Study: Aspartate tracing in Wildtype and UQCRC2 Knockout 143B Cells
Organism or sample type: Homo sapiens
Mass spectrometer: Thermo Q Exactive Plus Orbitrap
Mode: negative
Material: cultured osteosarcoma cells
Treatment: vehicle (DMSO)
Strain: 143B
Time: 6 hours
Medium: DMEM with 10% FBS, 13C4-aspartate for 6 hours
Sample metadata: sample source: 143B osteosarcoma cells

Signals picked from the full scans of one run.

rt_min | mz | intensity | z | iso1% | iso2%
15.38 | 92.024 | 1.6e5 | - | - | -
15.38 | 121.051 | 1.5e5 | - | - | -
15.38 | 133.051 | 1.5e5 | - | - | -
15.38 | 105.044 | 1.4e5 | - | - | -
15.38 | 118.040 | 1.3e5 | - | - | -
15.38 | 157.051 | 1.3e5 | - | - | -
15.38 | 175.061 | 1.3e5 | - | - | -
15.38 | 150.066 | 1.1e5 | - | - | -
15.38 | 162.066 | 1.1e5 | - | - | -
15.38 | 107.024 | 1.1e5 | - | - | -
15.38 | 123.055 | 1.1e5 | - | - | -
15.38 | 147.066 | 1.0e5 | - | - | -
15.38 | 108.019 | 9.7e4 | - | - | -
15.38 | 124.050 | 9.4e4 | - | - | -
15.38 | 189.077 | 8.9e4 | - | - | -
15.38 | 186.077 | 8.9e4 | - | - | -
15.38 | 160.050 | 8.5e4 | - | - | -
15.38 | 125.034 | 8.1e4 | - | - | -
15.38 | 110.035 | 8.1e4 | - | - | -
15.38 | 119.024 | 8.0e4 | - | - | -
15.38 | 177.077 | 7.2e4 | - | - | -
15.38 | 202.072 | 7.2e4 | - | - | -
15.38 | 93.008 | 7.2e4 | - | - | -
15.38 | 99.019 | 6.8e4 | - | - | -
15.38 | 172.062 | 6.7e4 | - | - | -
15.38 | 146.035 | 6.5e4 | - | - | -
15.38 | 133.039 | 6.5e4 | - | - | -
15.38 | 173.046 | 6.3e4 | - | - | -
15.38 | 164.045 | 6.3e4 | - | - | -
15.38 | 190.072 | 5.5e4 | - | - | -
15.38 | 198.077 | 5.2e4 | - | - | -
15.38 | 97.039 | 5.1e4 | - | - | -
15.38 | 152.045 | 4.7e4 | - | - | -
15.38 | 178.061 | 4.7e4 | - | - | -
15.38 | 135.055 | 4.6e4 | - | - | -
15.38 | 123.019 | 4.6e4 | - | - | -
15.38 | 201.077 | 4.5e4 | - | - | -
15.38 | 216.088 | 4.4e4 | - | - | -
15.38 | 158.046 | 4.3e4 | - | - | -
15.38 | 116.024 | 4.3e4 | - | - | -
15.38 | 150.030 | 4.2e4 | - | - | -
15.38 | 146.071 | 4.2e4 | - | - | -
15.38 | 139.050 | 4.1e4 | - | - | -
15.38 | 108.055 | 3.7e4 | - | - | -
15.38 | 158.035 | 3.4e4 | - | - | -
15.38 | 205.072 | 3.4e4 | - | - | -
15.38 | 120.019 | 3.3e4 | - | - | -
15.38 | 119.060 | 3.2e4 | - | - | -
15.38 | 96.055 | 3.2e4 | - | - | -
15.38 | 225.089 | 2.8e4 | - | - | -
15.38 | 213.089 | 2.8e4 | - | - | -
15.38 | 105.054 | 2.8e4 | - | - | -
15.38 | 126.030 | 2.6e4 | - | - | -
15.38 | 165.077 | 2.4e4 | - | - | -
15.38 | 139.039 | 2.4e4 | - | - | -
15.38 | 187.106 | 2.3e4 | - | - | -
15.41 | 116.931 | 3.8e4 | - | - | -
15.41 | 150.055 | 3.2e4 | - | - | -
15.41 | 211.169 | 3.0e4 | - | - | -
15.41 | 115.002 | 2.8e4 | - | - | -
15.41 | 113.096 | 2.7e4 | - | - | -
15.43 | 157.115 | 7.0e4 | - | - | -
15.43 | 122.966 | 3.0e4 | - | - | -
15.43 | 128.070 | 2.6e4 | - | - | -
15.43 | 97.064 | 2.5e4 | - | - | -
15.43 | 153.054 | 2.5e4 | - | - | -
15.43 | 195.138 | 2.4e4 | - | - | -
15.46 | 157.129 | 6.3e4 | - | - | -
15.46 | 218.851 | 2.6e4 | - | - | -
15.48 | 116.923 | 3.7e4 | - | - | -
15.51 | 136.996 | 2.9e4 | - | - | -
15.51 | 172.097 | 2.8e4 | - | - | -
15.53 | 145.051 | 1.1e5 | - | - | -
15.53 | 131.035 | 7.0e4 | - | - | -
15.53 | 139.050 | 2.9e4 | - | - | -
15.53 | 127.050 | 2.7e4 | - | - | -
15.53 | 123.019 | 2.3e4 | - | - | -
15.55 | 156.102 | 3.4e4 | - | - | -
15.58 | 116.923 | 4.0e4 | - | - | -
15.58 | 108.020 | 3.7e4 | - | - | -
15.58 | 131.089 | 3.3e4 | - | - | -
15.60 | 142.094 | 2.5e4 | - | - | -
15.63 | 146.045 | 2.1e5 | - | - | -
15.63 | 132.899 | 1.2e5 | - | - | -
15.63 | 127.050 | 4.7e4 | - | - | -
15.63 | 120.044 | 3.2e4 | - | - | -
15.63 | 611.144 | 4.9e4 | - | - | -
15.65 | 145.061 | 1.6e5 | - | - | -
15.65 | 133.013 | 1.0e5 | - | - | -
15.65 | 123.901 | 3.8e4 | - | - | -
15.65 | 158.081 | 3.5e4 | - | - | -
15.65 | 105.018 | 3.0e4 | - | - | -
15.65 | 143.034 | 3.0e4 | - | - | -
15.65 | 115.002 | 3.0e4 | - | - | -
15.65 | 177.902 | 2.3e4 | - | - | -
15.68 | 157.128 | 7.1e4 | - | - | -
15.68 | 99.080 | 2.6e4 | - | - | -
15.68 | 176.894 | 2.6e4 | - | - | -
15.68 | 72.008 | 2.5e4 | - | - | -
15.70 | 73.028 | 1.5e5 | - | - | -
